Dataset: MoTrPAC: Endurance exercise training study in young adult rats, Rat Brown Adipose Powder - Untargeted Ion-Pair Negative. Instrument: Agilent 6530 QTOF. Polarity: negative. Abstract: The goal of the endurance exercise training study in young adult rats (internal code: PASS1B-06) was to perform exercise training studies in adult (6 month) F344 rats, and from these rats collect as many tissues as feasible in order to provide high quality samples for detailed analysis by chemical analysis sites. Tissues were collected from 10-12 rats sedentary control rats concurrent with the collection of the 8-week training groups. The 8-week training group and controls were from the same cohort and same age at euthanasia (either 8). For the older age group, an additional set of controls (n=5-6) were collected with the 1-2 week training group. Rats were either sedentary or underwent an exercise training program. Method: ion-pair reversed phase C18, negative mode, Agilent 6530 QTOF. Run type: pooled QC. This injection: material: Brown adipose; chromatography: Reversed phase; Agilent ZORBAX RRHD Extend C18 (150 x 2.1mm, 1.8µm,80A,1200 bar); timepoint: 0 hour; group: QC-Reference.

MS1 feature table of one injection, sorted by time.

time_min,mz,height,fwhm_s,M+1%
13.95,484.275,2.6e3,14,-
13.95,1179.056,2.5e3,11,-
13.95,1117.046,2.5e3,16,-
13.95,1191.063,2.5e3,14,-
13.95,1119.053,2.4e3,6,-
13.95,1125.054,2.2e3,9,-
13.95,1069.051,2.2e3,9,-
13.95,1131.055,2.2e3,13,-
13.95,1177.060,2.2e3,11,-
13.95,1167.051,2.2e3,6,-
13.95,1093.054,2.1e3,11,-
13.95,544.280,2.1e3,7,-
13.95,1173.058,2.0e3,14,-
13.95,1055.049,2.0e3,12,-
13.95,1019.046,2.0e3,9,-
13.95,1013.034,1.9e3,10,-
13.95,1080.950,1.9e3,28,-
14.00,1153.016,2.8e3,4,-
14.00,391.274,2.5e3,15,-
14.00,395.135,2.2e3,4,-
14.00,1001.003,2.1e3,10,-
14.00,161.907,2.0e3,23,-
14.00,399.309,1.9e3,4,-
14.02,401.323,4.4e3,4,-
14.02,1083.009,2.8e3,4,-
14.02,1111.010,2.8e3,4,-
14.02,1173.019,2.7e3,4,-
14.02,512.289,2.0e3,11,-
14.02,352.233,1.9e3,4,-
14.04,471.247,6.1e3,4,-
14.04,171.133,5.7e3,5,-
14.04,539.266,5.4e3,5,-
14.04,868.032,4.9e3,4,-
14.04,1181.020,3.1e3,4,-
14.04,472.242,2.9e3,22,-
14.04,1115.016,2.9e3,4,-
14.04,1185.023,2.7e3,4,-
14.04,1040.999,2.5e3,8,-
14.04,1047.008,2.4e3,4,-
14.04,971.006,2.1e3,7,-
